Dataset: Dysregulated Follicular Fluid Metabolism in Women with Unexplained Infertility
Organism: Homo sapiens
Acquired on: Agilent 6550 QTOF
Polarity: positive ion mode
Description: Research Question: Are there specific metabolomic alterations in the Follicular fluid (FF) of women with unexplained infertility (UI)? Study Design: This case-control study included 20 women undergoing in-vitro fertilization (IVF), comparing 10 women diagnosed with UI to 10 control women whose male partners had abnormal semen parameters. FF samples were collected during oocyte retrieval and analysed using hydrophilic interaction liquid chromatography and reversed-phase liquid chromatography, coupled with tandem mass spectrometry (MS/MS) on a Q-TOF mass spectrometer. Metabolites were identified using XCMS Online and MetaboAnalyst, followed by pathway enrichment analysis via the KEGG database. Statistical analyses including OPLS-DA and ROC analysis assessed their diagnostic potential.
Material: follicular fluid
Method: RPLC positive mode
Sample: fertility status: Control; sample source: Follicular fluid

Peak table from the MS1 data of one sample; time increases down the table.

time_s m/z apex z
627 647.505 8.4e4 1
627 551.322 4.9e4 1
627 369.346 4.6e4 1
627 533.450 4.5e4 -
627 599.457 3.6e4 1
627 596.379 3.1e4 1
627 385.341 3.0e4 1
627 616.541 2.2e4 -
631 561.480 6.5e4 1
631 670.464 2.7e4 1
631 695.501 1.8e4 1
631 451.492 1.8e4 1
634 512.500 9.7e6 1
634 673.521 2.4e5 1
634 556.516 5.8e4 -
634 624.546 5.1e4 1
634 598.532 4.2e4 1
634 590.447 3.2e4 -
634 862.614 2.7e4 1
634 884.596 2.5e4 1
634 682.554 1.9e4 -
637 531.402 8.8e4 1
637 538.512 5.9e4 1
637 661.520 5.1e4 1
637 520.502 3.1e4 1
637 526.512 2.7e4 1
637 544.454 2.0e4 1
640 429.367 8.7e4 -
640 430.374 8.0e4 -
640 697.517 6.6e4 -
640 431.381 5.9e4 1
640 592.461 5.4e4 -
640 687.535 3.0e4 1
640 752.579 2.4e4 1
640 796.605 2.2e4 1
643 540.530 6.7e6 1
643 675.537 1.3e6 1
643 723.533 7.4e4 -
643 584.549 3.5e4 1
643 568.421 2.8e4 1
646 701.553 2.1e6 1
646 184.071 2.4e5 1
646 725.547 9.2e4 1
646 537.529 7.3e4 -
646 678.499 2.7e4 1
649 703.568 3.7e6 1
649 689.553 4.7e5 1
649 730.531 2.0e5 1
649 754.530 1.0e5 1
649 727.565 8.0e4 1
649 715.565 2.3e4 1
649 774.552 2.1e4 1
651 708.505 3.6e5 1
651 663.447 1.9e5 1
651 756.546 1.8e5 1
651 729.583 1.8e5 1
651 764.515 8.9e4 1
651 732.544 6.2e4 1
651 740.514 4.7e4 1
651 778.530 4.1e4 1
651 706.531 3.4e4 1
651 716.515 3.0e4 -
651 717.580 3.0e4 1
651 742.530 2.4e4 1
651 722.519 1.8e4 -
651 607.383 1.8e4 1
655 568.561 4.6e5 1
655 780.546 1.7e5 1
655 744.547 5.8e4 1
655 731.596 5.5e4 -
655 724.521 5.4e4 -
655 750.535 5.1e4 1
655 748.521 4.7e4 1
655 804.544 3.8e4 1
655 830.559 2.4e4 1
655 594.574 1.8e4 1
658 758.563 1.7e6 1
658 782.563 1.4e6 1
658 806.562 5.3e5 1
658 768.552 5.0e4 1
658 792.547 2.3e4 1
661 752.549 2.7e4 1
687 772.578 2.0e4 1
704 810.594 5.7e5 1
704 761.580 1.6e5 1
704 834.592 1.6e5 1
704 734.561 3.1e4 1
704 732.599 2.4e4 1
708 786.594 1.6e6 1
708 812.609 5.5e5 1
708 836.606 1.1e5 1
708 796.612 9.2e4 1
708 838.622 6.9e4 1
708 772.610 3.3e4 -
708 757.612 3.0e4 -
708 770.596 2.9e4 -
708 746.600 2.6e4 1
708 783.625 2.4e4 -
708 744.580 2.2e4 -
708 820.610 2.0e4 -
712 369.347 1.6e5 1
712 872.760 8.1e4 1
712 809.642 6.1e4 -
712 898.775 4.8e4 1
712 848.760 4.2e4 1
712 822.628 3.3e4 1
712 848.643 2.7e4 1
712 718.641 2.0e4 1
712 896.759 1.9e4 1
712 846.744 1.7e4 1
715 811.661 1.0e6 1
715 785.646 6.0e5 -
715 759.629 3.0e5 1
715 902.808 2.8e5 1
715 900.792 1.7e5 1
715 874.777 1.6e5 1
715 876.791 1.4e5 1
715 926.806 6.2e4 1
715 824.644 5.8e4 -
715 850.659 5.5e4 1
715 924.790 3.4e4 1
715 850.775 3.2e4 1
715 888.790 2.2e4 1
715 577.511 1.7e4 1
718 904.822 1.6e5 1
718 928.822 6.4e4 1
718 930.836 3.7e4 1
718 184.071 2.5e4 -
722 799.661 4.2e5 1
722 773.645 1.6e5 1
722 876.675 8.5e4 1
722 825.665 3.1e4 1
724 852.674 5.9e4 1
724 902.689 2.7e4 1
731 878.690 1.3e5 1
733 813.676 2.9e6 1
733 787.661 1.2e6 1
733 854.688 2.7e4 1
733 904.704 2.7e4 1
740 827.691 1.8e5 1
743 801.677 8.9e5 1
748 835.657 9.1e4 1
748 839.684 1.9e4 1
751 815.691 1.7e6 1
751 841.704 2.1e4 1
753 823.656 3.9e4 -
760 829.705 1.4e5 1
763 837.672 9.3e4 1
769 315.227 3.0e4 1
775 568.559 1.8e4 -
779 540.528 5.0e4 1
782 512.497 4.0e4 1
788 682.355 4.5e4 1
795 460.263 5.4e4 -
805 274.270 2.0e4 1
809 384.077 3.3e4 -
845 102.126 2.3e4 -
848 708.503 2.0e4 -
892 766.565 2.9e4 -
904 794.596 4.1e4 1
908 782.563 5.5e5 1
908 784.577 4.1e5 1
908 808.575 1.9e5 1
908 768.580 4.0e4 1
908 832.574 2.9e4 1
908 804.542 2.1e4 1
912 806.562 2.9e5 1
912 792.579 1.7e4 -
923 813.611 7.2e4 1
931 780.543 4.5e4 -
938 772.581 2.0e4 -
946 760.576 4.2e5 -
946 781.547 2.1e4 -
978 582.586 5.5e4 1
978 610.617 4.9e4 1
981 537.529 1.1e5 1
981 565.560 7.8e4 1
995 158.151 3.1e4 1
998 609.274 1.6e5 1
998 338.337 8.5e4 1
998 585.262 1.9e4 1
998 464.367 1.8e4 1
1005 758.562 1.1e6 1
1005 520.344 2.3e5 1
1005 812.660 6.5e4 -
1005 731.597 4.2e4 1
1005 475.291 2.7e4 1
1005 729.581 2.0e4 1
1005 742.565 2.0e4 1
1009 703.567 2.4e5 1
1009 701.550 3.1e4 1
1013 966.460 2.8e4 1
1013 964.458 2.4e4 1
1016 496.334 2.5e6 1
1016 524.366 9.5e5 1
1016 520.334 3.5e5 1
1016 522.349 3.3e5 1
1016 544.333 1.3e5 1
1016 546.347 7.7e4 1
1016 518.315 7.6e4 1
1016 510.349 4.4e4 1
1016 568.332 4.0e4 1
1016 104.106 3.6e4 -
1016 494.317 2.7e4 1
1016 730.258 2.6e4 1
1016 480.338 1.9e4 1
1016 482.318 1.8e4 1
1016 478.322 1.8e4 1
1016 482.353 1.8e4 1
1020 702.231 6.7e4 1
1020 585.221 4.2e4 1
1020 468.302 2.8e4 1
1020 706.226 1.8e4 -
1048 179.063 8.2e4 1
1048 177.067 4.4e4 1
1048 119.026 2.4e4 1
1052 198.998 2.7e4 -
1055 197.002 2.0e4 -
1055 257.040 1.9e4 -
